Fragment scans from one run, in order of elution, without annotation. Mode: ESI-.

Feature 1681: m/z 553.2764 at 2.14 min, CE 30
202.0788 (999)
203.0868 (498)
329.2486 (490)
140.0119 (316)
283.2426 (176)
196.0386 (174)
327.2333 (157)
242.0446 (145)
284.2470 (115)
328.2368 (101)
78.9593 (92)
59.0140 (59)
285.2573 (57)
70.9463 (42)
140.9758 (41)
142.9731 (39)
301.9819 (33)
195.9756 (33)
362.0862 (29)

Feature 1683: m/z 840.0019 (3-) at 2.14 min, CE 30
253.2170 (999)
327.2323 (796)
790.5375 (731)
301.2169 (676)
255.2327 (510)
281.2483 (472)
202.0788 (330)
329.2479 (284)
283.2423 (266)
411.3158 (241)
716.5234 (225)
409.9847 (224)
517.9871 (223)
428.9841 (218)
429.6497 (214)
428.3179 (188)
203.0860 (181)
410.6501 (170)
480.3078 (168)
411.9830 (160)
506.3260 (140)
491.4867 (137)

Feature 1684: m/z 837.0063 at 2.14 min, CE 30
202.0788 (999)
203.0856 (497)
92.9280 (233)
462.9886 (219)
140.9760 (217)
142.9728 (156)
488.4928 (151)
489.4886 (145)
461.9935 (141)
490.4891 (133)
498.3233 (130)
463.9899 (128)
464.9867 (121)
460.9939 (94)
195.9775 (93)
515.9968 (90)
491.4908 (88)
193.9799 (80)
435.4913 (77)
516.9932 (72)
481.3264 (71)
514.9943 (70)

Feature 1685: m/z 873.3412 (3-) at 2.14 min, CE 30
202.0788 (999)
203.0865 (719)
445.3214 (190)
427.6559 (183)
428.3227 (146)
426.9895 (123)
427.9816 (97)
464.3221 (94)
462.9912 (90)
463.6566 (88)
462.3277 (75)
409.3242 (71)
446.6542 (68)
410.6511 (67)
429.6514 (65)
409.9848 (65)
428.9846 (62)
445.9922 (60)
1453.8094 (57)
643.7108 (54)
570.9992 (52)
569.9895 (52)

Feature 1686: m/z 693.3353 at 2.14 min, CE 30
202.0788 (999)
203.0863 (523)
355.9836 (143)
140.9761 (90)
356.9820 (82)
354.9852 (73)
408.9874 (73)
353.9874 (69)
407.9897 (62)
142.9731 (61)
202.0551 (60)
87.9727 (54)
409.9883 (49)
434.4921 (42)
436.4879 (37)
406.9915 (36)
588.0623 (35)
123.9490 (33)
193.9784 (32)
410.9821 (27)

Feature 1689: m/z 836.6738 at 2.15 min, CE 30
202.0788 (999)
203.0863 (443)
92.9282 (133)
140.9760 (130)
462.9880 (122)
142.9727 (110)
489.4868 (95)
498.3214 (89)
461.9887 (79)
490.4877 (76)
515.9930 (71)
488.4926 (68)
460.9932 (66)
497.6608 (64)
498.9901 (54)
517.9935 (47)
409.9833 (45)
436.4897 (45)
496.9948 (43)
480.6552 (43)
193.9806 (41)
123.9495 (41)

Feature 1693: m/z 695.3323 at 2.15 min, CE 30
202.0788 (999)
203.0865 (473)
355.9829 (374)
356.9821 (315)
253.2178 (277)
354.9846 (258)
142.9728 (258)
140.9760 (244)
408.9872 (189)
409.9849 (186)
357.9802 (176)
87.9726 (140)
195.9762 (137)
410.9860 (125)
435.4884 (112)
89.9697 (107)
125.9464 (107)
123.9492 (106)
436.4851 (103)
463.9844 (95)
358.9807 (89)
437.4877 (86)

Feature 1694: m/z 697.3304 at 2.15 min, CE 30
202.0788 (999)
203.0858 (504)
253.2174 (158)
255.2330 (52)
142.9731 (48)
87.9726 (42)
356.9810 (39)
254.2200 (38)
357.9797 (38)
355.9848 (37)
410.9833 (35)
140.9762 (33)
89.9698 (30)
358.9781 (27)
144.9695 (26)
408.9876 (25)
410.2672 (24)
409.9852 (23)
464.9829 (21)
195.9772 (21)
466.4643 (20)
437.4835 (20)

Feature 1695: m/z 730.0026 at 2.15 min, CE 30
202.0788 (999)
203.0863 (445)
267.2322 (100)
281.2481 (85)
253.2173 (75)
409.9867 (46)
255.2334 (42)
140.9764 (39)
142.9736 (39)
241.2180 (35)
435.4890 (33)
254.2212 (28)
461.9904 (25)
201.0707 (23)
462.9885 (23)
89.9699 (22)
193.9798 (22)
87.9731 (22)
354.9856 (20)
202.0571 (19)
491.4956 (19)
490.4857 (18)

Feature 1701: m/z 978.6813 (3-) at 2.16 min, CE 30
202.0788 (999)
203.0863 (909)
498.3269 (199)
497.6617 (150)
498.9929 (142)
496.9957 (115)
479.9928 (88)
480.6549 (82)
499.6578 (82)
462.9951 (81)
479.3290 (77)
497.3271 (50)
970.3953 (50)
1805.8572 (48)
515.9976 (47)
975.6509 (44)
428.3245 (42)
969.5894 (42)
432.2585 (40)
706.1937 (39)
334.8635 (36)

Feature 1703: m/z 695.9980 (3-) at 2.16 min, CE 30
253.2174 (999)
202.0788 (971)
437.4856 (687)
463.9875 (654)
409.9857 (602)
436.4873 (581)
203.0866 (541)
646.4828 (540)
462.9897 (483)
383.4844 (454)
464.9863 (428)
438.4835 (420)
355.9834 (412)
356.9820 (403)
408.9868 (355)
435.4883 (355)
410.9846 (340)
384.4820 (324)
329.4824 (321)
382.4850 (307)
490.4876 (278)
411.9828 (276)

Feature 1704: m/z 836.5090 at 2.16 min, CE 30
202.0788 (999)
203.0863 (565)
92.9281 (130)
140.9757 (127)
462.9885 (120)
461.9883 (111)
142.9734 (106)
488.4937 (99)
489.4915 (97)
515.9954 (90)
498.3267 (74)
463.9895 (69)
490.4936 (68)
497.6613 (67)
409.9878 (66)
517.9876 (63)
435.4933 (62)
193.9804 (61)
460.9913 (57)
487.4958 (57)
123.9505 (51)
516.9912 (50)

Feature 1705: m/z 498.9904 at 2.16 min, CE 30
202.0788 (999)
203.0863 (471)
195.9766 (68)
140.9763 (67)
142.9734 (60)
193.9793 (44)
70.9461 (41)
201.0708 (34)
248.9789 (31)
303.9825 (26)
87.9727 (26)
89.9693 (25)
301.9821 (25)
305.2492 (20)
202.0581 (20)
72.9435 (19)
144.9710 (19)
368.2845 (17)
320.7447 (16)

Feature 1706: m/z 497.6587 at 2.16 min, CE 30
202.0788 (999)
203.0864 (491)
195.9772 (41)
142.9728 (38)
140.9760 (37)
193.9796 (37)
201.0701 (31)
171.9843 (28)
70.9465 (25)
261.2225 (22)
72.9430 (22)
301.9851 (21)
248.9798 (20)

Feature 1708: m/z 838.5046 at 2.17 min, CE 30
202.0788 (999)
108.9019 (752)
203.0862 (553)
92.9280 (443)
253.2172 (432)
463.9876 (366)
142.9728 (333)
140.9757 (330)
464.9843 (282)
94.9249 (270)
462.9880 (267)
491.4872 (263)
490.4884 (257)
499.6563 (230)
489.4894 (217)
498.9887 (197)
517.9860 (185)
515.9922 (175)
492.4860 (172)
195.9760 (171)
500.3233 (167)
409.9843 (153)

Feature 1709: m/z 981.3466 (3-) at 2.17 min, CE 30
202.0788 (999)
203.0859 (686)
499.6523 (156)
498.9920 (132)
500.3225 (113)
498.3279 (98)
500.6455 (85)
499.9841 (84)
481.3273 (83)
500.9933 (78)
202.1018 (63)
480.6560 (62)
482.6545 (55)
464.9879 (52)
481.9919 (45)
445.9938 (45)
463.6539 (42)
516.6612 (40)
515.9931 (40)
497.6617 (40)
482.3113 (39)
428.3176 (39)

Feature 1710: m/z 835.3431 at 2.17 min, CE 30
202.0788 (999)
203.0861 (596)
462.9870 (111)
489.4920 (103)
461.9933 (78)
488.4927 (66)
142.9737 (65)
140.9766 (60)
515.9943 (54)
92.9283 (54)
496.9937 (54)
514.9940 (48)
498.3255 (48)
281.2503 (47)
460.9924 (45)
435.4940 (41)
193.9801 (40)
487.4980 (40)
436.4901 (39)
497.6587 (36)
283.2664 (33)
478.6620 (32)

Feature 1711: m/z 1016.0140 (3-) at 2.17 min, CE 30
202.0788 (999)
203.0867 (650)
498.3296 (141)
499.6574 (128)
498.9968 (107)
497.6626 (93)
500.3231 (86)
517.3277 (76)
517.9938 (71)
516.6627 (68)
515.9929 (53)
976.3929 (43)
2857.6953 (40)
777.6981 (39)
496.9967 (38)
202.1020 (36)
315.4547 (34)
499.3174 (33)
562.1480 (32)
498.6604 (31)
201.0694 (31)
211.7451 (31)

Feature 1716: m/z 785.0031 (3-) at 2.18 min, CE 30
202.0788 (999)
203.0867 (613)
202.0555 (60)
490.4947 (48)
492.4909 (46)
463.9910 (45)
202.1016 (41)
516.9921 (41)
489.4931 (35)
488.4948 (35)
499.6563 (35)
465.9814 (35)
2286.2905 (34)
462.9996 (33)
461.9929 (32)
281.2511 (32)
269.2491 (30)
1158.5358 (29)
517.9836 (29)
500.3171 (29)
255.2330 (29)
772.6223 (28)

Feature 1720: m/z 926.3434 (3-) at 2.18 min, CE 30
202.0788 (999)
203.0865 (754)
481.3231 (68)
427.6538 (65)
202.1016 (54)
201.0729 (37)
717.1151 (37)
426.3245 (35)
857.8422 (35)
1718.0768 (34)
480.6568 (33)
445.3261 (32)
666.6359 (31)
1271.2020 (30)
445.9898 (30)

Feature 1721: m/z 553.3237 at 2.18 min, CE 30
202.0788 (999)
203.0862 (479)
329.2480 (319)
140.0119 (216)
283.2433 (125)
327.2330 (117)
196.0382 (101)
328.2364 (77)
242.0430 (72)
78.9592 (68)
284.2475 (61)
285.2573 (43)
140.9762 (31)
195.9766 (21)
229.1960 (21)
202.0577 (21)
301.9825 (21)
250.9777 (20)
59.0139 (20)
480.8356 (19)
142.9731 (19)
201.0714 (18)

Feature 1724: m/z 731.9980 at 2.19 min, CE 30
202.0788 (999)
203.0863 (496)
142.9738 (51)
253.2179 (47)
281.2487 (42)
140.9764 (41)
255.2339 (39)
409.9898 (26)
355.9865 (25)
254.2215 (23)
282.2511 (23)
435.4883 (22)
267.2347 (21)
436.4883 (19)
123.9489 (18)
201.0694 (18)
463.9955 (17)
305.9763 (17)
87.9731 (16)
197.9732 (16)
202.0579 (15)
392.3176 (15)

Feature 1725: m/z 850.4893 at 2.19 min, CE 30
202.0788 (999)
92.9280 (784)
203.0863 (459)
94.9257 (66)
498.9911 (46)
498.3275 (46)
281.2510 (40)
497.6614 (37)
201.0703 (34)
499.6538 (32)
481.9899 (26)
462.3199 (25)
515.9913 (23)
517.3247 (22)
498.6537 (22)
203.0480 (22)
253.2166 (20)
468.8170 (18)
163.9802 (17)
676.7776 (17)
202.0580 (16)

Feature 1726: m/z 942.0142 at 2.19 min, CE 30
202.0788 (999)
203.0860 (584)
551.3275 (90)
550.6584 (82)
551.9962 (76)
515.3307 (68)
549.9967 (62)
496.9927 (61)
184.9380 (54)
135.9456 (50)
586.6675 (48)
532.9947 (47)
552.6578 (45)
568.9955 (45)
426.3237 (42)
514.6615 (41)
515.9959 (40)
201.0710 (39)
533.6663 (39)
513.9883 (36)
569.6638 (35)
549.3306 (30)

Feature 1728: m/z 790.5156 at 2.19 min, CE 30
279.2328 (999)
253.2172 (789)
277.2172 (767)
255.2328 (304)
202.0788 (234)
281.2485 (159)
251.2016 (153)
278.2206 (116)
203.0860 (106)
280.2360 (100)
254.2202 (90)
168.0430 (75)
740.5238 (63)
224.0694 (55)
305.2484 (53)
478.2938 (44)
303.2324 (37)
227.2018 (35)
480.3107 (30)
275.2017 (29)
256.2372 (25)
283.2680 (23)

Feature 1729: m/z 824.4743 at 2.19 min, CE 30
92.9280 (999)
202.0788 (742)
203.0865 (362)
281.2487 (347)
94.9250 (276)
282.2516 (269)
283.2574 (65)
253.2176 (45)
281.2856 (21)
281.2101 (20)
224.0693 (16)
201.0718 (16)
202.0580 (16)
504.7877 (15)
108.9029 (15)
207.0205 (14)
284.2660 (14)
720.7976 (14)
508.3266 (13)

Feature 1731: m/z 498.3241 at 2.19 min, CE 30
202.0788 (999)
203.0863 (490)
140.9760 (60)
142.9730 (59)
195.9773 (54)
193.9794 (54)
248.9797 (45)
301.9828 (36)
87.9726 (30)
70.9460 (28)
125.9471 (28)
305.2507 (25)
89.9697 (25)
72.9430 (23)
201.0701 (22)
197.9734 (20)
354.9868 (17)

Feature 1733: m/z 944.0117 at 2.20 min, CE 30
202.0788 (999)
552.6582 (977)
551.9941 (966)
516.6566 (864)
515.9921 (843)
551.3275 (829)
553.3250 (780)
517.3226 (779)
498.9899 (739)
515.3271 (699)
587.9943 (688)
498.3249 (648)
517.9885 (634)
499.6552 (608)
534.3252 (598)
587.3281 (568)
550.6629 (545)
586.6632 (532)
534.9903 (513)
533.6606 (487)
203.0862 (485)
497.6582 (478)

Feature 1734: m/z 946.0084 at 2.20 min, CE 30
202.0788 (999)
203.0863 (493)
553.3260 (167)
553.9909 (150)
517.9908 (142)
552.6583 (121)
551.9924 (99)
499.6591 (92)
589.9940 (81)
517.3229 (76)
588.6613 (75)
500.3243 (74)
498.9895 (70)
518.6539 (70)
587.9968 (68)
554.6563 (68)
142.9737 (67)
516.6624 (63)
551.3340 (63)
500.9846 (61)
589.3305 (57)
570.3247 (57)

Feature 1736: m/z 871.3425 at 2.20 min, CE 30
202.0788 (999)
203.0861 (549)
110.8996 (71)
281.2498 (60)
92.9284 (57)
112.8970 (48)
329.2497 (40)
142.9736 (35)
201.0706 (33)
140.9764 (31)
462.9886 (28)
94.9252 (28)
426.9925 (25)
514.9998 (24)
283.2641 (23)
489.4930 (22)
488.4930 (22)
490.4929 (22)
852.5544 (21)
460.9910 (21)
137.9410 (20)
409.3217 (20)

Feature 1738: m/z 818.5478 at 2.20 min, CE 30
279.2329 (999)
281.2485 (569)
305.2483 (171)
277.2173 (158)
303.2326 (139)
255.2329 (137)
202.0788 (123)
280.2363 (110)
282.2520 (70)
203.0861 (66)
168.0430 (62)
506.3256 (57)
304.2367 (50)
278.2206 (49)
253.2170 (49)
768.5527 (44)
224.0694 (40)
256.2365 (29)
462.9885 (27)
306.2525 (26)
461.9890 (23)
140.9756 (20)

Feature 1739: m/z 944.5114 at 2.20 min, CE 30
202.0788 (999)
203.0862 (509)
552.6587 (232)
551.3261 (170)
551.9918 (167)
516.6573 (165)
498.9900 (145)
499.6544 (141)
515.3270 (140)
517.3240 (139)
587.9988 (137)
553.3268 (136)
515.9931 (132)
553.9876 (121)
500.3213 (111)
588.6578 (109)
533.6595 (108)
569.6580 (107)
517.9883 (106)
535.6591 (104)
570.3303 (101)
587.3320 (84)

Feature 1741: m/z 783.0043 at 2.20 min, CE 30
202.0788 (999)
203.0860 (516)
267.2330 (225)
281.2485 (219)
255.2328 (170)
253.2170 (142)
282.2534 (67)
268.2364 (61)
269.2493 (57)
256.2386 (48)
241.2178 (39)
140.9765 (37)
283.2604 (36)
461.9913 (35)
462.9872 (33)
254.2213 (32)
142.9728 (32)
463.9915 (29)
488.4935 (28)
489.4948 (27)
202.0569 (25)
92.9282 (24)

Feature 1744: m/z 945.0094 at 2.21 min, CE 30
202.0788 (999)
203.0858 (495)
551.9949 (194)
552.6592 (163)
498.9887 (159)
553.3223 (151)
517.3239 (149)
515.9932 (124)
498.3234 (113)
570.9895 (112)
551.3269 (111)
587.9916 (103)
553.9859 (101)
517.9951 (97)
534.9929 (92)
587.3305 (89)
534.3243 (88)
499.6532 (88)
569.6648 (82)
516.6616 (81)
553.6531 (73)
589.3263 (71)

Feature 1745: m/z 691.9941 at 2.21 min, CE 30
202.0788 (999)
130.8686 (653)
203.0862 (465)
128.8716 (278)
132.8654 (121)
292.9241 (69)
256.2364 (23)
227.2002 (23)
201.0703 (21)
202.9766 (20)
255.2341 (20)
140.9758 (18)
119.9059 (18)
89.9696 (17)
493.9552 (17)
154.1283 (17)
101.9149 (17)
108.0587 (16)
166.7919 (16)
354.9845 (16)
364.8709 (15)
87.9732 (15)

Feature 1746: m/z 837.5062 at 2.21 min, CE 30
202.0788 (999)
203.0858 (442)
142.9731 (142)
108.9019 (140)
462.9902 (130)
140.9760 (125)
490.4897 (125)
463.9878 (118)
92.9280 (104)
488.4905 (99)
489.4907 (96)
491.4897 (94)
516.9902 (90)
515.9962 (75)
499.6542 (74)
461.9905 (74)
498.3255 (71)
409.9879 (70)
437.4882 (69)
436.4890 (68)
464.9837 (57)
517.9896 (57)

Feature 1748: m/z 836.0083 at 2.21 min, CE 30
202.0788 (999)
203.0861 (508)
462.9878 (376)
140.9758 (369)
461.9895 (359)
92.9280 (315)
489.4913 (274)
498.3237 (270)
142.9728 (264)
488.4913 (262)
515.9926 (254)
490.4893 (236)
497.6597 (221)
463.9871 (216)
460.9920 (199)
498.9902 (189)
496.9932 (179)
487.4934 (176)
195.9762 (168)
436.4883 (147)
435.4883 (146)
193.9792 (130)

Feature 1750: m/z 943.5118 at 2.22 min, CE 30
202.0788 (999)
203.0861 (514)
551.3287 (215)
552.6583 (177)
550.6653 (161)
517.3224 (158)
551.9930 (155)
498.3251 (129)
553.3248 (126)
498.9910 (117)
516.6558 (114)
515.9924 (113)
587.9967 (113)
515.3231 (112)
570.3322 (95)
568.9943 (93)
587.3286 (83)
569.6581 (81)
496.9958 (79)
605.6629 (73)
534.9923 (71)
499.6590 (67)

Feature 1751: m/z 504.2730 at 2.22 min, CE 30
202.0788 (999)
203.0863 (559)
279.2330 (458)
280.2375 (51)
281.2498 (48)
140.0116 (37)
241.0458 (23)
202.9781 (19)
351.0261 (19)
201.0701 (19)
202.0587 (17)
311.2975 (16)
403.3286 (15)

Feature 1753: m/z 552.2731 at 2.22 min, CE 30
202.0788 (999)
327.2331 (794)
283.2430 (658)
140.0119 (640)
203.0861 (470)
242.0435 (365)
196.0382 (312)
78.9590 (175)
229.1960 (148)
59.0138 (122)
195.9759 (96)
284.2471 (91)
328.2368 (90)
140.9757 (90)
142.9726 (87)
70.9460 (82)
301.9838 (74)
193.9797 (66)
303.9822 (61)
87.9728 (59)
177.1649 (58)
302.9820 (49)

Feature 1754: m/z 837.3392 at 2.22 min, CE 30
202.0788 (999)
203.0863 (501)
462.9899 (166)
140.9756 (149)
463.9849 (119)
142.9730 (117)
92.9279 (111)
490.4885 (111)
498.3229 (100)
498.9920 (97)
108.9020 (89)
489.4945 (88)
461.9918 (85)
436.4898 (78)
488.4911 (70)
491.4885 (68)
464.9887 (67)
460.9929 (64)
497.6622 (61)
515.9929 (61)
481.3232 (60)
195.9774 (57)

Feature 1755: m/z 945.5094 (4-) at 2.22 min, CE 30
202.0788 (999)
203.0868 (790)
642.3304 (361)
695.9965 (345)
660.6622 (341)
695.3318 (319)
659.9984 (299)
696.6611 (292)
678.3306 (268)
642.9932 (264)
677.6656 (236)
697.3304 (219)
694.6631 (217)
659.3289 (217)
694.0015 (208)
661.3243 (207)
658.6633 (203)
641.6646 (199)
625.3253 (197)
625.9919 (176)
641.0002 (172)
498.9925 (153)

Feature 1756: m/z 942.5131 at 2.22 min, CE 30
202.0788 (999)
203.0863 (483)
515.3256 (102)
550.6634 (99)
549.9966 (87)
551.3245 (83)
515.9922 (78)
586.6630 (76)
184.9389 (76)
551.9955 (73)
497.6595 (70)
498.9900 (64)
552.6652 (61)
588.6678 (53)
587.9964 (53)
533.6610 (52)
514.6656 (50)
426.3253 (47)
585.9977 (47)
498.3278 (46)
568.9988 (42)
517.3228 (41)

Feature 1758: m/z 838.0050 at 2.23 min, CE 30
202.0788 (999)
108.9020 (497)
203.0862 (487)
462.9887 (371)
92.9280 (305)
142.9731 (301)
489.4904 (270)
490.4876 (268)
140.9758 (262)
463.9872 (262)
461.9916 (208)
464.9859 (208)
436.4884 (195)
491.4857 (193)
515.9927 (191)
94.9250 (185)
517.9883 (182)
499.6564 (180)
253.2169 (171)
498.3244 (167)
498.9882 (154)
195.9752 (150)

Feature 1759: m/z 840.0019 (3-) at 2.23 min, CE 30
202.0788 (999)
203.0863 (677)
253.2178 (355)
790.5324 (160)
327.2307 (159)
301.2169 (138)
329.2506 (125)
255.2343 (123)
716.5287 (106)
428.9882 (97)
428.3208 (95)
517.9968 (94)
281.2503 (93)
411.3213 (87)
411.9813 (83)
427.6543 (80)
518.9885 (71)
516.9907 (65)
571.9888 (64)
429.6527 (62)
202.1016 (61)
202.0555 (61)

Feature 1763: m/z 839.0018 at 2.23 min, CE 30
108.9019 (999)
202.0788 (714)
92.9280 (401)
142.9728 (380)
463.9873 (363)
203.0863 (360)
253.2173 (356)
462.9880 (305)
464.9864 (295)
140.9758 (293)
94.9250 (289)
490.4883 (261)
491.4872 (249)
489.4909 (213)
437.4845 (206)
499.6560 (194)
516.9922 (186)
517.9887 (166)
500.3212 (160)
465.9832 (156)
492.4874 (155)
461.9904 (152)

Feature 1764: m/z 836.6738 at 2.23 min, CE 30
202.0788 (999)
203.0862 (479)
489.4906 (144)
140.9756 (129)
462.9888 (128)
92.9279 (122)
488.4926 (122)
142.9733 (111)
515.9933 (107)
463.9906 (100)
498.3188 (97)
490.4854 (89)
195.9774 (72)
461.9943 (72)
491.4890 (67)
487.4944 (56)
499.6591 (55)
435.4909 (49)
201.0712 (49)
460.9927 (48)
436.4898 (47)
514.9951 (45)

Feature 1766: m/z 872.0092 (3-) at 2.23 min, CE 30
202.0788 (999)
203.0865 (699)
427.6566 (106)
426.3250 (90)
443.9928 (74)
409.3213 (58)
428.3205 (55)
408.6560 (55)
445.9865 (54)
409.9878 (53)
445.3240 (50)
426.9925 (49)
462.9849 (43)
463.6562 (37)
444.6618 (37)
1888.0375 (37)
2133.9761 (36)
330.2530 (33)
1599.0156 (31)
265.0829 (30)
249.7458 (28)

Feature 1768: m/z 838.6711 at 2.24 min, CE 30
202.0788 (999)
108.9020 (885)
203.0864 (468)
463.9876 (415)
92.9281 (414)
142.9731 (378)
94.9251 (308)
140.9759 (295)
253.2174 (294)
462.9887 (277)
490.4892 (272)
464.9851 (270)
491.4865 (234)
195.9760 (216)
489.4904 (208)
500.3207 (193)
492.4871 (185)
461.9881 (181)
498.9892 (181)
517.9887 (180)
437.4843 (179)
409.9851 (170)

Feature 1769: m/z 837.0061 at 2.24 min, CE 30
202.0788 (999)
203.0862 (470)
462.9891 (153)
498.9908 (131)
463.9861 (119)
140.9758 (110)
92.9281 (103)
461.9887 (98)
489.4902 (97)
498.3262 (95)
142.9731 (95)
490.4884 (86)
515.9941 (70)
195.9761 (58)
436.4912 (58)
460.9945 (54)
409.9905 (54)
491.4888 (50)
479.9941 (50)
193.9803 (49)
408.9907 (42)
488.4962 (42)

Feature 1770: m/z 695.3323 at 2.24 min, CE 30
202.0788 (999)
203.0860 (502)
356.9812 (102)
355.9808 (90)
142.9726 (87)
140.9756 (80)
253.2161 (80)
354.9860 (78)
408.9879 (62)
410.9849 (61)
87.9728 (59)
357.9818 (56)
89.9699 (52)
132.8659 (51)
125.9468 (47)
409.9870 (45)
123.9494 (41)
195.9775 (39)
193.9797 (38)
130.8686 (36)
437.4858 (32)
462.9879 (27)

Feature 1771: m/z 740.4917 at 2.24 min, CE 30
253.2173 (999)
227.2016 (955)
202.0788 (697)
255.2328 (469)
203.0861 (347)
254.2205 (266)
228.2051 (165)
225.1860 (82)
168.0428 (74)
279.2311 (72)
452.2790 (56)
281.2481 (53)
224.0702 (44)
256.2365 (37)
241.2191 (32)
688.4958 (31)
277.2188 (30)
690.5113 (24)
226.1904 (21)
689.5013 (19)
453.2811 (17)
480.3029 (17)

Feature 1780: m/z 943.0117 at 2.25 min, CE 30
202.0788 (999)
203.0862 (519)
551.3245 (131)
552.6553 (128)
515.9924 (126)
550.6605 (109)
498.3239 (104)
533.6556 (98)
587.3283 (94)
587.9952 (93)
568.9945 (89)
515.3301 (83)
551.9921 (80)
586.6644 (78)
498.9940 (78)
184.9385 (73)
534.3275 (71)
553.3253 (69)
140.9763 (68)
427.6567 (64)
532.9989 (63)
514.6635 (63)

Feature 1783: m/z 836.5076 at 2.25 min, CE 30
202.0788 (999)
203.0862 (533)
462.9891 (431)
92.9280 (358)
461.9903 (341)
140.9760 (338)
488.4930 (310)
489.4900 (310)
498.3250 (272)
490.4885 (272)
142.9729 (269)
515.9932 (238)
436.4860 (221)
463.9862 (220)
498.9902 (206)
499.6559 (182)
516.9926 (167)
497.6568 (164)
460.9924 (159)
409.9858 (148)
195.9758 (148)
435.4896 (146)

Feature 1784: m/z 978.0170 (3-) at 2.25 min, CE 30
202.0788 (999)
203.0863 (745)
497.6595 (201)
498.3237 (185)
479.3260 (97)
498.9931 (83)
480.6611 (80)
479.9948 (75)
496.9951 (65)
499.6574 (64)
515.3246 (48)
2519.4768 (43)
201.0715 (42)
378.9123 (36)
498.6469 (34)

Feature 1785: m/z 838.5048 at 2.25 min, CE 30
202.0788 (999)
203.0862 (507)
108.9019 (299)
463.9852 (129)
490.4892 (123)
142.9724 (116)
489.4896 (114)
140.9758 (110)
92.9280 (103)
498.9901 (93)
491.4862 (93)
517.9915 (90)
253.2173 (80)
462.9901 (80)
94.9253 (73)
488.4956 (65)
499.6597 (61)
464.9859 (60)
492.4857 (58)
515.9930 (57)
544.4907 (54)
195.9770 (54)

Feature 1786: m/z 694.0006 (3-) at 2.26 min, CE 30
202.0788 (999)
203.0867 (554)
408.9886 (142)
462.9883 (133)
436.4846 (127)
461.9903 (110)
435.4889 (107)
382.4875 (95)
409.9860 (87)
407.9900 (85)
463.9879 (81)
383.4879 (78)
354.9884 (77)
434.4934 (73)
381.4886 (70)
460.9950 (67)
356.9835 (62)
437.4893 (57)
488.4915 (48)
489.4952 (43)
384.4827 (38)
355.9858 (38)

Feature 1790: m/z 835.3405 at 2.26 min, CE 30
202.0788 (999)
203.0862 (490)
140.9762 (105)
488.4940 (85)
462.9910 (79)
460.9925 (72)
489.4916 (71)
487.4974 (68)
496.9942 (67)
142.9736 (60)
92.9282 (54)
498.3278 (53)
497.6600 (52)
281.2491 (50)
515.9934 (49)
461.9886 (48)
193.9797 (45)
463.9883 (42)
490.4865 (41)
195.9773 (40)
459.9883 (38)
514.9930 (35)

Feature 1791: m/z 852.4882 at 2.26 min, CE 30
202.0788 (999)
94.9251 (479)
203.0863 (467)
92.9280 (424)
108.9026 (47)
201.0710 (47)
498.9908 (43)
500.3224 (38)
281.2507 (34)
499.6591 (27)
499.3188 (26)
428.9881 (18)
660.4825 (17)

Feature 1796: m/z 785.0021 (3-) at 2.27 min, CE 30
202.0788 (999)
203.0866 (609)
516.9973 (64)
490.4916 (51)
202.1019 (50)
462.9912 (48)
517.9908 (42)
499.6559 (42)
464.9874 (41)
481.9960 (38)
436.4971 (33)
732.5680 (32)
1722.2343 (31)
2227.5244 (30)
491.4942 (29)
1056.8763 (28)
437.4882 (27)
281.2527 (25)

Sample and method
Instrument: Thermo Orbitrap Exploris 120
Sample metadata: run type: pooled QC; material: Tumor cells; chromatography: HILIC; ACQUITY UPLC BEH Amide (150 x 2.1 mm, 1.7 μm)
Data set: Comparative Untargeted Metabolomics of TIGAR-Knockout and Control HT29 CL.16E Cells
